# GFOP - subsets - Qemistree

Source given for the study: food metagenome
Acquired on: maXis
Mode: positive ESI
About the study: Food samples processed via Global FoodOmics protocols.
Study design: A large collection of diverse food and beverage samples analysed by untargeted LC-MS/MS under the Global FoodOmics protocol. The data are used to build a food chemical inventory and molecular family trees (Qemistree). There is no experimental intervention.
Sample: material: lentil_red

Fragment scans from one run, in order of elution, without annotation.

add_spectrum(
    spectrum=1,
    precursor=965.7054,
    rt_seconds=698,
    ions={965.706: 100, 963.681: 4, 802.539: 6, 669.472: 4, 655.490: 3, 335.228: 5, 333.210: 3, 307.262: 3}
)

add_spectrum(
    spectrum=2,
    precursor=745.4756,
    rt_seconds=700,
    ions={745.476: 100, 743.460: 12, 624.511: 3, 623.504: 15, 602.517: 4, 601.516: 17, 600.504: 5, 575.507: 2, 489.235: 8, 468.260: 3, 467.254: 5, 465.238: 4, 443.254: 3, 325.212: 3, 301.212: 6, 170.980: 4, 167.008: 2, 148.999: 22}
)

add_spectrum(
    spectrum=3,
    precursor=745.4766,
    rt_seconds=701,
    ions={745.476: 100, 743.462: 13, 624.506: 4, 623.503: 14, 619.467: 2, 602.520: 4, 601.517: 18, 600.509: 4, 490.235: 2, 489.234: 9, 468.255: 3, 467.253: 9, 465.230: 6, 443.256: 5, 325.213: 6, 301.211: 8, 170.980: 5, 148.999: 21}
)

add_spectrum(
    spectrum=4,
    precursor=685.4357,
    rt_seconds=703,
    ions={685.436: 100}
)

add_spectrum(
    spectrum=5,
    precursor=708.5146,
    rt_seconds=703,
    ions={708.516: 4, 665.459: 12, 664.456: 47, 663.454: 90, 609.395: 9, 608.395: 39, 607.393: 100, 553.343: 7, 552.333: 27, 551.329: 91, 497.278: 4, 496.273: 18, 495.267: 62, 439.203: 11}
)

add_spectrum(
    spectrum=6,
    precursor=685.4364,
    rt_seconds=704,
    ions={685.436: 100}
)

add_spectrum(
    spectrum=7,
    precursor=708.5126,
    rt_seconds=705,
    ions={665.462: 12, 664.458: 50, 663.453: 91, 609.400: 7, 608.395: 48, 607.391: 100, 553.337: 6, 552.333: 38, 551.329: 87, 497.273: 3, 496.271: 21, 495.265: 60, 440.210: 4, 439.204: 9}
)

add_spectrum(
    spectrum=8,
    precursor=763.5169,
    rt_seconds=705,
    ions={763.509: 12, 720.468: 6, 719.462: 16, 622.489: 11, 621.485: 30, 600.508: 5, 599.507: 16, 457.232: 4, 164.009: 30, 120.967: 14, 102.074: 6, 101.072: 100}
)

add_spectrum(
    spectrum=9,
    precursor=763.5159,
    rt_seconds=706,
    ions={763.505: 10, 720.462: 5, 719.461: 14, 622.487: 9, 621.484: 23, 600.511: 6, 599.500: 12, 164.009: 30, 120.967: 11, 102.075: 6, 101.072: 100}
)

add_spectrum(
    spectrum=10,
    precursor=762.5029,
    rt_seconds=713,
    ions={762.502: 86, 760.484: 12, 759.479: 28, 721.467: 8, 720.465: 25, 719.463: 53, 639.498: 8, 623.487: 10, 622.492: 34, 621.489: 91, 600.506: 20, 599.504: 48, 439.222: 16, 339.167: 7, 165.012: 6, 164.009: 100, 148.994: 6, 120.968: 45}
)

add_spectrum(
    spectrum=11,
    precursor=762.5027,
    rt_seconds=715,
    ions={762.502: 100, 760.483: 12, 759.481: 20, 720.466: 18, 719.459: 54, 640.492: 6, 639.494: 7, 622.487: 34, 621.488: 84, 601.512: 6, 600.504: 23, 599.504: 45, 457.227: 6, 439.217: 10, 182.021: 8, 164.009: 85, 120.967: 41, 101.073: 7}
)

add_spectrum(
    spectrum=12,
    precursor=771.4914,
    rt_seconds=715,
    ions={771.492: 100, 769.476: 24, 768.586: 3, 768.465: 4, 649.522: 4, 616.505: 2, 493.262: 4, 489.235: 8, 487.218: 9, 471.287: 3, 467.252: 4, 465.234: 8, 329.245: 3, 327.225: 3, 325.209: 4, 323.198: 5, 184.075: 3, 170.978: 9}
)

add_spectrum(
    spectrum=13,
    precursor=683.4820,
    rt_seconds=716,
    ions={617.501: 8, 616.500: 39, 615.497: 100, 90.975: 3}
)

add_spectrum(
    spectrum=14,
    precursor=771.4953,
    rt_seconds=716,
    ions={771.491: 100, 769.471: 22, 768.591: 9, 642.518: 3, 641.523: 4, 615.498: 3, 489.236: 9, 488.220: 4, 487.227: 6, 465.243: 7, 329.245: 5, 325.215: 5, 323.195: 5, 170.978: 5, 148.997: 3}
)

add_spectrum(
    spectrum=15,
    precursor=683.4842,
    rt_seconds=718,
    ions={617.504: 9, 616.499: 46, 615.497: 100, 90.975: 5}
)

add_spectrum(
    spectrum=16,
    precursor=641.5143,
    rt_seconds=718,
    ions={641.511: 100, 361.274: 3, 321.271: 4}
)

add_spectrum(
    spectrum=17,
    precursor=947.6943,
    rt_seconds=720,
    ions={947.694: 100, 945.718: 1, 945.279: 1, 944.701: 2, 655.486: 1, 654.484: 2, 653.480: 4, 652.470: 2, 651.461: 5, 319.221: 1, 158.966: 2}
)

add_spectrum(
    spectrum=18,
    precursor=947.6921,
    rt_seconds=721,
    ions={947.694: 100, 945.745: 1, 944.745: 1, 943.721: 1, 655.488: 2, 654.481: 1, 653.475: 5, 652.465: 3, 651.456: 5, 649.444: 1, 641.510: 1, 319.226: 2, 317.206: 1, 158.966: 1, 119.089: 1}
)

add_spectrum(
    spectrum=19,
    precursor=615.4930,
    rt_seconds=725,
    ions={615.496: 32, 613.519: 32, 613.433: 5, 336.224: 25, 335.220: 100}
)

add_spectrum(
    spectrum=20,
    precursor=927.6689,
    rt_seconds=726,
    ions={927.669: 100, 925.888: 1, 925.709: 1, 924.702: 2, 923.699: 2, 843.035: 1, 763.510: 1, 651.452: 1, 650.442: 2, 649.445: 6, 635.467: 2, 634.453: 5, 633.447: 6, 335.214: 2, 318.211: 1, 317.206: 7, 307.272: 1}
)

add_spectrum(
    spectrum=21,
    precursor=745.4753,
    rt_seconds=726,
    ions={745.475: 100, 743.458: 30, 624.510: 7, 623.503: 29, 622.489: 7, 621.484: 20, 602.522: 7, 601.519: 24, 600.506: 6, 599.502: 8, 489.237: 7, 487.225: 4, 467.251: 13, 465.234: 15, 301.213: 7, 263.239: 4, 170.981: 4, 148.998: 47}
)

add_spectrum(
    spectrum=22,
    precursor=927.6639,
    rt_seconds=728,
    ions={927.669: 100, 925.706: 3, 924.695: 5, 923.693: 3, 802.530: 1, 762.505: 1, 650.461: 1, 649.442: 3, 634.449: 4, 633.452: 6, 611.464: 1, 317.211: 4}
)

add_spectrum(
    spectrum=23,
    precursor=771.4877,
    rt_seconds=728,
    ions={771.492: 100, 769.476: 47, 768.463: 3, 642.507: 2, 641.510: 4, 493.266: 2, 489.231: 6, 488.220: 2, 487.219: 6, 467.255: 5, 465.233: 3, 329.246: 4, 327.229: 4, 326.211: 3, 325.213: 6, 323.201: 4, 211.011: 3, 170.977: 4}
)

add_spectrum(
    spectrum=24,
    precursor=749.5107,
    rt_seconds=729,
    ions={749.508: 79, 747.491: 51, 746.482: 59, 745.478: 7, 641.518: 6, 624.504: 23, 623.502: 57, 622.493: 7, 621.485: 29, 602.522: 10, 601.519: 28, 600.503: 4, 599.501: 9, 468.258: 7, 467.252: 11, 465.235: 9, 167.011: 7, 148.999: 100}
)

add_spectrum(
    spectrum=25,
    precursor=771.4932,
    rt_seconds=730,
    ions={771.492: 100, 769.479: 44, 650.524: 1, 493.260: 2, 490.239: 2, 489.235: 8, 488.220: 2, 487.222: 7, 471.279: 2, 468.262: 2, 467.254: 7, 465.239: 6, 329.247: 3, 327.222: 3, 325.210: 2, 323.197: 3, 170.981: 4}
)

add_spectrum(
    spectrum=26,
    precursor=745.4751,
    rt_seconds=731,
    ions={745.475: 100, 743.462: 44, 624.508: 6, 623.497: 23, 622.491: 7, 621.485: 14, 602.522: 5, 601.517: 16, 600.509: 5, 599.503: 6, 489.234: 7, 467.254: 9, 465.235: 10, 325.210: 4, 301.211: 9, 170.981: 4, 167.009: 4, 148.998: 45}
)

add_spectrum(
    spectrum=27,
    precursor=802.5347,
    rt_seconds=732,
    ions={802.533: 100, 746.471: 3, 745.470: 15, 744.465: 33, 743.460: 64, 621.475: 10, 620.473: 38, 619.469: 88, 599.498: 3, 598.492: 13, 597.489: 32, 465.235: 5, 463.229: 5, 184.076: 4, 164.994: 5, 161.134: 3, 146.983: 86, 86.098: 7}
)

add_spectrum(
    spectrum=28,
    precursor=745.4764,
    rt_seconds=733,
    ions={745.475: 100, 743.459: 53, 624.507: 6, 623.503: 25, 622.491: 5, 621.484: 15, 602.522: 6, 601.519: 18, 600.505: 5, 599.508: 6, 489.234: 11, 467.253: 8, 465.239: 11, 443.253: 6, 325.214: 5, 301.212: 6, 170.981: 6, 148.998: 54}
)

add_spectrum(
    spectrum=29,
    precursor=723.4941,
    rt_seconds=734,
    ions={723.492: 57, 721.477: 28, 615.498: 4, 599.491: 5, 598.485: 18, 597.484: 40, 596.472: 10, 595.468: 19, 576.510: 9, 575.503: 20, 574.489: 5, 573.488: 9, 467.251: 7, 465.232: 4, 443.255: 5, 239.240: 3, 167.007: 8, 148.998: 100}
)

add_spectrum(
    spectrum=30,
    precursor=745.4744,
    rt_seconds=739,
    ions={745.474: 100, 743.460: 85, 624.502: 7, 623.500: 27, 622.490: 7, 621.488: 19, 601.517: 20, 600.501: 6, 599.503: 10, 489.237: 10, 487.219: 7, 467.255: 11, 466.245: 6, 465.239: 16, 443.255: 7, 323.195: 6, 301.213: 12, 148.999: 70}
)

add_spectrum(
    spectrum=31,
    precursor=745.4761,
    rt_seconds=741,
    ions={745.474: 100, 743.583: 11, 743.460: 95, 624.505: 8, 623.502: 27, 622.490: 6, 621.484: 21, 601.519: 16, 600.508: 6, 599.498: 8, 487.219: 8, 467.257: 12, 466.241: 6, 465.237: 23, 443.253: 7, 301.214: 14, 170.982: 10, 148.998: 63}
)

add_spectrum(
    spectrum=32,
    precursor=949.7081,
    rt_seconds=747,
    ions={949.711: 100, 947.684: 3, 946.679: 1, 784.487: 1, 745.456: 1, 743.472: 1, 655.494: 4, 654.475: 2, 653.480: 5, 652.465: 1, 651.459: 3, 319.227: 1, 307.264: 1}
)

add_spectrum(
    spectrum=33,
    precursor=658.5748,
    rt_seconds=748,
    ions={658.575: 100, 591.501: 5}
)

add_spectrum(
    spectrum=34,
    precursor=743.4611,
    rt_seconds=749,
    ions={743.459: 100, 740.428: 6, 623.499: 5, 621.489: 12, 619.465: 4, 601.517: 14, 600.505: 18, 599.504: 32, 490.240: 4, 489.235: 6, 488.219: 3, 487.220: 10, 467.254: 9, 465.237: 17, 443.259: 9, 323.196: 8, 301.215: 14, 148.998: 24}
)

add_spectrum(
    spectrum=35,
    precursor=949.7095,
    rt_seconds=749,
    ions={949.709: 100, 947.721: 2, 947.677: 2, 946.738: 1, 878.505: 1, 743.464: 1, 656.506: 2, 655.494: 3, 654.478: 2, 653.475: 4, 651.458: 1, 319.226: 1, 317.209: 2}
)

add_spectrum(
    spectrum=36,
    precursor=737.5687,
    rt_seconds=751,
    ions={737.571: 100, 735.501: 3, 693.444: 2, 612.504: 6, 611.497: 9, 609.486: 2, 601.509: 2, 600.509: 4, 599.504: 20, 595.472: 3, 589.517: 4, 573.485: 2, 467.251: 2, 465.242: 3, 459.195: 2, 333.206: 2, 306.281: 2, 148.998: 14}
)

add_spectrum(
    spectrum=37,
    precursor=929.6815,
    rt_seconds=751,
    ions={929.684: 100, 927.709: 2, 926.709: 6, 925.705: 4, 802.536: 1, 653.477: 2, 652.468: 2, 651.465: 4, 636.468: 2, 635.464: 6, 634.448: 1, 633.452: 3, 613.473: 1, 319.227: 1, 317.211: 2}
)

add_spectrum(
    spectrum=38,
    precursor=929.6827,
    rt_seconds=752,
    ions={929.682: 100, 927.717: 2, 926.714: 4, 925.714: 3, 653.473: 1, 652.462: 3, 651.462: 5, 637.492: 1, 636.472: 2, 635.470: 5, 635.411: 1, 634.447: 2, 633.452: 4, 337.243: 1, 319.231: 1, 317.211: 3}
)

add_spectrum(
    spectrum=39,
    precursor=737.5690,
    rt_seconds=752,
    ions={737.568: 100, 735.502: 7, 693.435: 3, 612.504: 9, 611.502: 20, 609.485: 5, 600.505: 7, 599.503: 21, 595.475: 5, 590.521: 4, 589.523: 6, 167.009: 5, 148.998: 33}
)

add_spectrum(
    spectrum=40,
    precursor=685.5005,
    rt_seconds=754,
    ions={619.512: 21, 618.515: 55, 617.512: 100, 90.980: 6}
)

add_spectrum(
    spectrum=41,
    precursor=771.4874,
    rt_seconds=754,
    ions={771.492: 100, 769.599: 55, 769.477: 45, 643.525: 4, 542.431: 8, 541.424: 16, 514.400: 6, 513.390: 12, 489.234: 5, 488.218: 6, 487.221: 8, 471.289: 4, 465.240: 8, 329.246: 5, 325.211: 4, 323.195: 4, 170.981: 12, 148.997: 4}
)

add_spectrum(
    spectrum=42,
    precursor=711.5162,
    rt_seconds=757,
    ions={709.490: 3, 645.537: 12, 644.534: 50, 643.529: 100, 643.413: 3, 573.494: 4, 327.231: 4, 148.998: 3, 90.976: 4}
)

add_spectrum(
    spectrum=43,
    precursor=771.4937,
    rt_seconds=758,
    ions={771.491: 100, 769.593: 30, 769.479: 31, 644.528: 2, 643.523: 6, 541.426: 9, 513.394: 9, 489.227: 3, 487.217: 11, 467.255: 4, 465.241: 5, 329.246: 3, 327.225: 6, 325.217: 3, 323.196: 3, 170.980: 4, 148.997: 3}
)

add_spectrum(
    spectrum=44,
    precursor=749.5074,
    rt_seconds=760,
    ions={749.507: 63, 747.487: 42, 746.476: 34, 745.473: 6, 625.506: 6, 624.502: 22, 623.501: 50, 622.490: 9, 621.482: 22, 602.522: 6, 601.519: 21, 600.505: 5, 599.506: 10, 467.254: 6, 466.234: 3, 465.239: 10, 167.010: 9, 148.998: 100}
)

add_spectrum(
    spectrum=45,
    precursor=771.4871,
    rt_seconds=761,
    ions={771.490: 100, 769.602: 6, 769.476: 43, 643.523: 3, 542.435: 3, 541.426: 5, 513.389: 4, 493.260: 3, 489.240: 3, 487.223: 7, 471.279: 3, 467.251: 4, 465.239: 6, 329.242: 7, 327.232: 7, 323.196: 5, 170.981: 7, 149.003: 3}
)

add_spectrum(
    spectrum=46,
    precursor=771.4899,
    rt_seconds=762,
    ions={771.492: 100, 769.603: 5, 769.477: 43, 542.433: 4, 541.425: 5, 513.390: 4, 493.269: 4, 489.238: 6, 488.226: 3, 487.223: 9, 467.251: 4, 466.246: 3, 465.243: 8, 329.245: 8, 327.232: 7, 325.213: 4, 323.199: 9, 170.979: 7}
)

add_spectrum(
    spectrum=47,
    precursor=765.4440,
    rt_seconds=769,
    ions={765.444: 100, 763.510: 34, 762.503: 37, 720.462: 16, 719.457: 23, 695.562: 7, 638.467: 7, 637.518: 8, 622.498: 11, 621.481: 25, 600.514: 9, 599.507: 25, 489.239: 7, 487.223: 27, 465.243: 16, 323.199: 29, 164.010: 45, 120.966: 16}
)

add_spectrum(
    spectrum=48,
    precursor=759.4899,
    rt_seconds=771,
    ions={759.491: 100, 757.597: 68, 757.473: 15, 720.462: 4, 719.458: 10, 622.501: 6, 621.490: 22, 600.505: 5, 599.501: 17, 489.235: 7, 467.252: 7, 337.176: 4, 325.211: 6, 315.231: 8, 170.980: 4, 164.008: 17, 120.971: 5}
)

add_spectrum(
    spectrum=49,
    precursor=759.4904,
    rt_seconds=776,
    ions={759.493: 100, 757.471: 19, 720.463: 5, 719.467: 9, 637.519: 5, 622.503: 6, 622.478: 5, 621.485: 23, 599.502: 17, 489.228: 7, 467.250: 13, 457.262: 5, 339.164: 4, 325.212: 4, 315.228: 5, 170.979: 9, 164.008: 22, 120.966: 13}
)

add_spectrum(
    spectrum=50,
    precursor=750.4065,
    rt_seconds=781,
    ions={748.494: 5, 747.491: 7, 713.389: 4, 712.384: 17, 711.381: 51, 710.385: 45, 709.380: 100, 624.505: 6, 623.502: 16, 621.487: 5, 601.522: 9, 148.998: 26}
)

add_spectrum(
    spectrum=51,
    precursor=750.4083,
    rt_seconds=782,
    ions={748.492: 4, 747.489: 8, 712.380: 15, 711.380: 45, 710.382: 48, 709.380: 100, 624.504: 6, 623.499: 14, 621.488: 5, 601.519: 6, 465.237: 3, 148.998: 29}
)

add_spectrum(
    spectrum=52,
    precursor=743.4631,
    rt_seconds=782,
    ions={743.461: 100, 621.485: 7, 618.463: 5, 617.456: 12, 601.517: 12, 600.509: 36, 599.504: 58, 595.471: 4, 489.239: 6, 487.219: 9, 467.253: 5, 466.244: 4, 465.237: 13, 443.257: 5, 301.212: 10, 263.236: 4, 170.981: 5, 148.998: 26}
)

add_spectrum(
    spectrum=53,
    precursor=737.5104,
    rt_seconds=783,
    ions={737.511: 41, 735.486: 5, 693.449: 6, 613.508: 6, 612.503: 12, 611.499: 30, 609.483: 5, 601.521: 5, 600.509: 31, 599.502: 100, 596.465: 5, 595.471: 15, 590.521: 5, 589.518: 17, 263.241: 7, 167.009: 5, 164.009: 9, 148.998: 63}
)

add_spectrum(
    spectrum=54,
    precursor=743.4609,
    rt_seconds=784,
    ions={743.459: 54, 621.488: 5, 617.456: 5, 601.511: 14, 600.507: 50, 599.504: 100, 465.235: 11, 337.271: 4, 323.195: 3, 306.279: 5, 301.216: 5, 263.238: 7, 170.980: 3, 148.999: 13, 95.086: 5}
)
